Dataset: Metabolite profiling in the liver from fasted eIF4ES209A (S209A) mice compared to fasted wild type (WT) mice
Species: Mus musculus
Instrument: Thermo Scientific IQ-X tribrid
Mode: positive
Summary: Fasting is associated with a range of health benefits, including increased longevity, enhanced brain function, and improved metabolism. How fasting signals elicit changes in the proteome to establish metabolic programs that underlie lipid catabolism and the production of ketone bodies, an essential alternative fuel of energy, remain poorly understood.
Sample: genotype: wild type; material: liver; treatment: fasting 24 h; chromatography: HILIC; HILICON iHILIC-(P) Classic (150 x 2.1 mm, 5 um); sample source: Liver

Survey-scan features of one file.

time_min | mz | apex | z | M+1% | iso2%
13.69 | 488.761 | 4.7e4 | - | - | -
13.69 | 504.735 | 4.6e4 | - | - | -
13.69 | 550.735 | 4.6e4 | - | - | -
13.69 | 436.727 | 4.2e4 | - | - | -
13.69 | 528.715 | 3.9e4 | - | - | -
13.69 | 632.681 | 3.9e4 | - | - | -
13.69 | 462.743 | 3.9e4 | - | - | -
13.69 | 648.655 | 3.8e4 | - | - | -
13.69 | 616.707 | 3.3e4 | - | - | -
13.69 | 582.683 | 3.2e4 | - | - | -
13.69 | 384.795 | 3.0e4 | - | - | -
13.69 | 512.741 | 2.9e4 | - | - | -
13.69 | 626.673 | 2.8e4 | - | - | -
13.69 | 176.867 | 2.8e4 | - | - | -
13.69 | 94.933 | 2.7e4 | - | - | -
13.69 | 534.761 | 2.7e4 | - | - | -
13.69 | 610.699 | 2.6e4 | - | - | -
13.69 | 374.829 | 2.5e4 | - | - | -
13.69 | 344.841 | 2.5e4 | - | - | -
13.71 | 290.885 | 2.4e5 | - | - | -
13.71 | 168.946 | 2.4e5 | - | - | -
13.71 | 234.918 | 1.1e5 | - | - | -
13.71 | 412.823 | 6.7e4 | - | - | -
13.71 | 494.769 | 6.6e4 | - | - | -
13.71 | 356.857 | 5.3e4 | - | - | -
13.71 | 274.911 | 4.2e4 | - | - | -
13.71 | 144.921 | 4.1e4 | - | - | -
13.71 | 450.805 | 4.1e4 | - | - | -
13.71 | 144.933 | 4.0e4 | - | - | -
13.71 | 138.920 | 2.9e4 | - | - | -
13.71 | 430.795 | 2.8e4 | - | - | -
13.71 | 256.861 | 2.6e4 | - | - | -
13.74 | 478.795 | 2.6e4 | - | - | -
13.98 | 160.097 | 8.1e4 | - | - | -
14.01 | 421.174 | 7.6e4 | - | - | -
14.01 | 370.247 | 2.8e4 | - | - | -
14.01 | 206.118 | 2.7e4 | - | - | -
14.03 | 172.153 | 9.0e4 | - | - | -
14.06 | 206.140 | 6.5e4 | - | - | -
14.06 | 200.184 | 5.3e4 | - | - | -
14.06 | 117.102 | 4.5e4 | - | - | -
14.06 | 160.181 | 4.3e4 | - | - | -
14.06 | 324.858 | 2.4e4 | - | - | -
14.11 | 88.076 | 2.3e5 | - | - | -
14.11 | 252.144 | 1.7e5 | - | - | -
14.11 | 207.124 | 1.1e5 | - | - | -
14.11 | 202.918 | 3.0e4 | - | - | -
14.14 | 112.087 | 2.9e5 | 1 | 8 | -
14.14 | 121.966 | 6.6e4 | - | - | -
14.14 | 186.124 | 5.0e4 | - | - | -
14.14 | 123.964 | 3.3e4 | - | - | -
14.14 | 167.082 | 2.8e4 | - | - | -
14.14 | 130.159 | 2.7e4 | - | - | -
14.16 | 199.181 | 3.9e5 | - | - | -
14.16 | 187.126 | 1.1e5 | - | - | -
14.16 | 257.933 | 4.7e4 | - | - | -
14.16 | 147.113 | 3.9e4 | - | - | -
14.16 | 106.086 | 3.2e4 | - | - | -
14.16 | 274.911 | 3.1e4 | - | - | -
14.16 | 242.879 | 2.8e4 | - | - | -
14.19 | 208.170 | 1.8e5 | 1 | 15 | -
14.19 | 89.107 | 6.8e4 | - | - | -
14.19 | 103.956 | 3.6e4 | - | - | -
14.19 | 325.213 | 3.0e4 | - | - | -
14.19 | 80.049 | 2.6e4 | - | - | -
14.24 | 165.114 | 1.3e5 | 1 | 11 | -
14.24 | 189.114 | 3.4e4 | - | - | -
14.27 | 72.081 | 1.0e5 | - | - | -
14.27 | 903.896 | 5.5e4 | - | - | -
14.27 | 289.177 | 2.7e4 | - | - | -
14.27 | 113.035 | 2.6e4 | - | - | -
14.29 | 348.071 | 3.8e4 | - | - | -
14.32 | 84.081 | 5.6e4 | - | - | -
14.32 | 202.886 | 2.4e4 | - | - | -
14.35 | 139.123 | 2.8e4 | - | - | -
14.37 | 104.107 | 2.7e5 | 1 | 5 | -
14.37 | 248.170 | 7.9e4 | - | - | -
14.37 | 251.055 | 4.8e4 | - | - | -
14.37 | 156.150 | 2.6e4 | - | - | -
14.40 | 158.097 | 6.1e4 | - | - | -
14.40 | 252.049 | 5.4e4 | - | - | -
14.40 | 244.191 | 2.9e4 | - | - | -
14.42 | 203.223 | 3.8e4 | - | - | -
14.48 | 95.060 | 4.2e5 | - | - | -
14.48 | 114.066 | 1.5e5 | - | - | -
14.48 | 90.055 | 9.8e4 | - | - | -
14.48 | 230.140 | 9.7e4 | - | - | -
14.48 | 88.112 | 7.5e4 | - | - | -
14.48 | 147.076 | 7.3e4 | - | - | -
14.48 | 166.086 | 5.9e4 | - | - | -
14.48 | 228.196 | 4.2e4 | - | - | -
14.48 | 180.904 | 3.6e4 | - | - | -
14.48 | 212.086 | 3.6e4 | - | - | -
14.48 | 312.193 | 3.2e4 | - | - | -
14.50 | 102.128 | 7.2e4 | - | - | -
14.50 | 179.064 | 3.5e4 | - | - | -
14.53 | 250.119 | 1.3e5 | 1 | 16 | -
14.53 | 129.066 | 7.2e4 | - | - | -
14.53 | 102.091 | 5.1e4 | - | - | -
14.53 | 137.071 | 3.0e4 | - | - | -
14.55 | 98.071 | 2.6e5 | - | - | -
14.55 | 146.980 | 2.4e5 | - | - | -
14.55 | 212.165 | 1.3e5 | - | - | -
14.55 | 100.112 | 1.2e5 | - | - | -
14.55 | 310.202 | 1.1e5 | - | - | -
14.55 | 146.081 | 8.1e4 | - | - | -
14.55 | 228.232 | 7.1e4 | - | - | -
14.55 | 308.091 | 5.8e4 | - | - | -
14.55 | 162.113 | 5.7e4 | - | - | -
14.55 | 156.077 | 4.9e4 | - | - | -
14.55 | 123.085 | 4.3e4 | - | - | -
14.55 | 308.186 | 3.8e4 | - | - | -
14.55 | 186.944 | 3.6e4 | - | - | -
14.55 | 169.097 | 3.5e4 | - | - | -
14.55 | 233.915 | 3.1e4 | - | - | -
14.58 | 288.254 | 5.3e4 | - | - | -
14.61 | 232.041 | 3.4e4 | - | - | -
14.63 | 174.128 | 5.6e4 | - | - | -
14.63 | 137.046 | 3.2e4 | - | - | -
14.66 | 118.086 | 1.7e5 | - | - | -
14.71 | 119.082 | 2.8e4 | - | - | -
14.76 | 168.066 | 3.4e4 | - | - | -
14.76 | 209.165 | 3.0e4 | - | - | -
14.79 | 271.144 | 2.7e5 | 1 | 8 | -
14.79 | 142.948 | 5.4e4 | - | - | -
14.82 | 218.896 | 2.8e4 | - | - | -
14.82 | 186.912 | 2.5e4 | - | - | -
14.87 | 202.180 | 1.5e5 | - | - | -
14.87 | 81.045 | 1.3e5 | - | - | -
14.87 | 353.220 | 3.6e4 | - | - | -
14.87 | 101.060 | 3.5e4 | - | - | -
14.87 | 328.161 | 2.6e4 | - | - | -
14.95 | 187.108 | 4.5e4 | - | - | -
14.97 | 74.096 | 3.5e5 | - | - | -
14.97 | 365.208 | 1.0e5 | - | - | -
14.97 | 226.144 | 8.1e4 | - | - | -
14.97 | 127.050 | 5.9e4 | - | - | -
14.97 | 110.060 | 5.0e4 | - | - | -
14.97 | 247.094 | 4.5e4 | - | - | -
14.97 | 137.065 | 4.3e4 | - | - | -
14.97 | 115.087 | 4.2e4 | - | - | -
14.97 | 133.079 | 3.8e4 | - | - | -
14.97 | 284.134 | 3.2e4 | - | - | -
14.97 | 198.209 | 3.2e4 | - | - | -
14.97 | 201.160 | 3.0e4 | - | - | -
15.00 | 164.930 | 4.2e4 | - | - | -
15.03 | 114.091 | 7.1e4 | - | - | -
15.03 | 185.627 | 5.7e4 | - | - | -
15.05 | 332.186 | 3.6e4 | - | - | -
15.13 | 146.165 | 2.1e5 | 1 | 9 | -
15.13 | 116.071 | 1.0e5 | - | - | -
15.13 | 172.116 | 9.1e4 | - | - | -
15.13 | 146.092 | 3.4e4 | - | - | -
15.13 | 135.076 | 2.7e4 | - | - | -
15.13 | 253.148 | 2.5e4 | - | - | -
15.16 | 212.106 | 5.9e4 | - | - | -
15.16 | 105.074 | 4.8e4 | - | - | -
15.16 | 200.128 | 4.2e4 | - | - | -
15.16 | 125.038 | 3.3e4 | - | - | -
15.16 | 323.197 | 3.0e4 | - | - | -
15.18 | 155.154 | 7.4e4 | - | - | -
15.18 | 113.107 | 4.1e4 | - | - | -
15.18 | 309.218 | 3.3e4 | - | - | -
15.18 | 132.066 | 3.3e4 | - | - | -
15.18 | 240.143 | 3.0e4 | - | - | -
15.26 | 127.073 | 7.1e4 | - | - | -
15.26 | 240.108 | 2.5e4 | - | - | -
15.29 | 125.071 | 1.3e5 | - | - | -
15.29 | 128.071 | 1.3e5 | - | - | -
15.29 | 143.082 | 4.2e4 | - | - | -
15.34 | 194.102 | 2.5e4 | - | - | -
15.37 | 95.060 | 4.1e5 | - | - | -
15.37 | 112.087 | 3.0e5 | - | - | -
15.37 | 114.066 | 1.6e5 | - | - | -
15.37 | 194.154 | 1.3e5 | - | - | -
15.37 | 86.060 | 1.2e5 | - | - | -
15.37 | 190.108 | 1.1e5 | - | - | -
15.37 | 124.059 | 9.7e4 | - | - | -
15.37 | 279.093 | 8.2e4 | - | - | -
15.37 | 194.118 | 6.4e4 | - | - | -
15.37 | 120.066 | 6.2e4 | - | - | -
15.37 | 212.086 | 5.2e4 | - | - | -
15.37 | 313.176 | 5.0e4 | - | - | -
15.37 | 117.066 | 4.7e4 | - | - | -
15.37 | 226.937 | 2.5e4 | - | - | -
15.42 | 98.071 | 2.5e5 | - | - | -
15.44 | 162.076 | 6.1e4 | - | - | -
15.44 | 166.098 | 4.5e4 | - | - | -
15.44 | 242.175 | 3.2e4 | - | - | -
15.47 | 149.023 | 1.2e5 | - | - | -
15.47 | 131.086 | 3.1e4 | - | - | -
15.47 | 162.929 | 2.7e4 | - | - | -
15.50 | 112.051 | 1.1e5 | - | - | -
15.50 | 198.124 | 8.9e4 | - | - | -
15.50 | 127.073 | 6.7e4 | - | - | -
15.50 | 96.957 | 4.4e4 | - | - | -
15.50 | 139.050 | 3.8e4 | - | - | -
15.52 | 141.051 | 3.1e4 | - | - | -
15.52 | 115.050 | 2.5e4 | - | - | -
15.63 | 400.245 | 9.7e4 | - | - | -
15.63 | 372.320 | 8.2e4 | - | - | -
15.63 | 88.022 | 3.7e4 | - | - | -
15.63 | 322.213 | 3.1e4 | - | - | -
15.65 | 116.002 | 2.7e4 | - | - | -
15.73 | 371.316 | 3.1e5 | - | - | -
15.73 | 112.087 | 3.0e5 | - | - | -
15.73 | 226.180 | 2.9e5 | - | - | -
15.73 | 123.040 | 2.1e5 | - | - | -
15.73 | 169.134 | 1.5e5 | - | - | -
15.73 | 279.159 | 1.3e5 | 1 | 19 | -
15.73 | 132.102 | 1.0e5 | - | - | -
15.73 | 383.218 | 1.0e5 | - | - | -
15.73 | 96.044 | 8.3e4 | - | - | -
15.73 | 126.055 | 8.0e4 | - | - | -
15.73 | 333.169 | 7.6e4 | - | - | -
15.73 | 257.150 | 6.7e4 | - | - | -
15.73 | 158.154 | 6.0e4 | - | - | -
15.73 | 130.086 | 5.7e4 | - | - | -
15.73 | 145.134 | 5.5e4 | - | - | -
15.73 | 269.108 | 5.3e4 | - | - | -
15.73 | 128.082 | 4.9e4 | - | - | -
15.73 | 126.066 | 4.7e4 | - | - | -
15.73 | 405.200 | 4.6e4 | - | - | -
15.73 | 130.050 | 4.2e4 | - | - | -
15.73 | 110.071 | 4.0e4 | - | - | -
15.73 | 82.014 | 3.9e4 | - | - | -
15.73 | 157.097 | 3.4e4 | - | - | -
15.73 | 202.922 | 3.3e4 | - | - | -
15.73 | 170.118 | 3.3e4 | - | - | -
15.73 | 159.113 | 3.2e4 | - | - | -
15.73 | 141.066 | 3.0e4 | - | - | -
15.73 | 307.202 | 2.9e4 | - | - | -
15.76 | 128.118 | 3.7e4 | - | - | -
15.81 | 111.044 | 3.1e4 | - | - | -
15.84 | 144.066 | 4.5e4 | - | - | -
15.84 | 136.022 | 3.4e4 | - | - | -
15.84 | 125.107 | 2.9e4 | - | - | -
15.92 | 131.118 | 6.3e4 | - | - | -
15.92 | 216.067 | 4.9e4 | - | - | -
15.97 | 185.092 | 3.0e4 | - | - | -
16.00 | 212.086 | 5.0e4 | - | - | -
16.00 | 150.077 | 3.1e4 | - | - | -
16.05 | 136.950 | 3.1e4 | - | - | -
16.10 | 241.155 | 9.3e4 | - | - | -
16.10 | 98.060 | 3.6e4 | - | - | -
16.10 | 141.051 | 3.1e4 | - | - | -
16.13 | 111.055 | 1.2e5 | - | - | -
16.13 | 139.018 | 5.2e4 | - | - | -
16.13 | 114.055 | 4.9e4 | - | - | -
16.13 | 165.051 | 2.4e4 | - | - | -
16.15 | 496.340 | 3.3e4 | - | - | -
16.21 | 85.076 | 2.7e5 | - | - | -
16.21 | 103.087 | 2.4e5 | - | - | -
16.21 | 87.092 | 1.5e5 | - | - | -
16.21 | 111.092 | 1.4e5 | - | - | -
16.21 | 119.081 | 7.2e4 | - | - | -
16.21 | 128.118 | 6.8e4 | - | - | -
16.21 | 224.128 | 4.6e4 | - | - | -
16.21 | 87.055 | 4.4e4 | - | - | -
16.21 | 130.098 | 3.4e4 | - | - | -
16.21 | 99.092 | 3.2e4 | - | - | -
16.21 | 139.087 | 3.0e4 | - | - | -
16.21 | 140.002 | 2.8e4 | - | - | -
16.21 | 196.119 | 2.6e4 | - | - | -
16.26 | 88.076 | 2.2e5 | 1 | 6 | -
16.26 | 109.076 | 7.8e4 | - | - | -
16.26 | 214.100 | 6.4e4 | - | - | -
16.26 | 124.041 | 2.9e4 | - | - | -
16.26 | 158.081 | 2.8e4 | - | - | -
16.26 | 180.102 | 2.5e4 | - | - | -
16.29 | 95.060 | 3.7e5 | - | - | -
16.29 | 97.991 | 1.5e5 | - | - | -
16.29 | 212.107 | 6.3e4 | - | - | -
16.29 | 100.024 | 6.0e4 | - | - | -
16.29 | 227.184 | 4.6e4 | - | - | -
16.36 | 163.133 | 1.2e5 | - | - | -
16.36 | 83.060 | 8.6e4 | - | - | -
16.36 | 212.086 | 5.5e4 | - | - | -
16.36 | 120.972 | 4.6e4 | - | - | -
16.36 | 763.554 | 3.3e4 | - | - | -
16.36 | 122.060 | 2.9e4 | - | - | -
16.39 | 102.055 | 6.6e4 | - | - | -
16.39 | 153.066 | 2.5e4 | - | - | -
16.44 | 239.139 | 2.0e5 | - | - | -
16.44 | 114.066 | 1.5e5 | - | - | -
16.44 | 127.073 | 5.6e4 | - | - | -
16.44 | 138.066 | 4.3e4 | - | - | -
16.44 | 100.039 | 4.2e4 | - | - | -
16.44 | 89.071 | 4.1e4 | - | - | -
16.44 | 140.972 | 2.9e4 | - | - | -
16.44 | 461.139 | 2.8e4 | - | - | -
16.44 | 142.086 | 2.8e4 | - | - | -
16.47 | 142.098 | 3.1e4 | - | - | -
16.52 | 101.071 | 2.1e5 | - | - | -
16.52 | 99.075 | 8.7e4 | - | - | -
16.52 | 140.082 | 6.3e4 | - | - | -
16.52 | 127.087 | 6.0e4 | - | - | -
16.52 | 99.079 | 4.5e4 | - | - | -
16.55 | 212.083 | 5.2e4 | - | - | -
16.84 | 112.087 | 2.6e5 | - | - | -
16.84 | 88.076 | 2.0e5 | - | - | -
16.84 | 99.055 | 1.4e5 | - | - | -
16.84 | 87.092 | 1.3e5 | - | - | -
16.84 | 126.103 | 9.4e4 | - | - | -
16.84 | 113.071 | 8.6e4 | - | - | -
16.84 | 84.044 | 6.8e4 | - | - | -
16.84 | 100.076 | 6.5e4 | - | - | -
16.84 | 119.082 | 6.2e4 | - | - | -
16.84 | 128.118 | 5.1e4 | - | - | -
16.84 | 86.096 | 4.9e4 | - | - | -
16.84 | 131.118 | 4.9e4 | - | - | -
16.84 | 76.076 | 4.9e4 | - | - | -
16.84 | 97.076 | 4.7e4 | - | - | -
16.84 | 120.056 | 4.3e4 | - | - | -
16.84 | 279.102 | 3.1e4 | - | - | -
16.84 | 129.102 | 2.8e4 | - | - | -
16.84 | 134.071 | 2.6e4 | - | - | -
16.84 | 107.070 | 2.6e4 | - | - | -
16.84 | 154.086 | 2.5e4 | - | - | -
16.86 | 496.340 | 1.6e5 | 1 | 26 | -
16.86 | 758.568 | 1.2e5 | 1 | 42 | -
16.86 | 806.569 | 8.8e4 | - | - | -
16.86 | 138.055 | 2.6e4 | - | - | -
16.92 | 152.071 | 2.9e4 | - | - | -
16.92 | 656.253 | 2.5e4 | - | - | -
16.97 | 212.104 | 7.2e4 | - | - | -
17.00 | 98.073 | 2.9e4 | - | - | -
17.18 | 212.105 | 5.1e4 | - | - | -
17.21 | 194.085 | 3.4e5 | 1 | 8 | -
17.21 | 212.111 | 2.5e4 | - | - | -
17.39 | 97.040 | 9.0e4 | - | - | -
17.39 | 75.055 | 6.6e4 | - | - | -
17.39 | 193.134 | 3.6e4 | - | - | -
17.42 | 74.060 | 1.1e5 | - | - | -
17.42 | 212.086 | 5.3e4 | - | - | -
17.42 | 236.073 | 4.1e4 | - | - | -
17.63 | 91.095 | 3.6e4 | - | - | -
17.66 | 99.075 | 7.6e4 | - | - | -
17.66 | 100.063 | 4.5e4 | - | - | -
17.84 | 111.092 | 1.3e5 | - | - | -
17.84 | 496.340 | 3.8e4 | - | - | -
17.92 | 196.119 | 4.3e4 | - | - | -
17.92 | 99.079 | 4.3e4 | - | - | -
17.92 | 137.082 | 3.1e4 | - | - | -
17.92 | 179.093 | 2.8e4 | - | - | -
17.95 | 445.165 | 6.4e4 | 1 | 21 | -
17.95 | 758.569 | 3.3e4 | - | - | -
17.97 | 212.107 | 5.3e4 | - | - | -
17.97 | 423.184 | 5.0e4 | - | - | -
17.97 | 98.074 | 3.3e4 | - | - | -
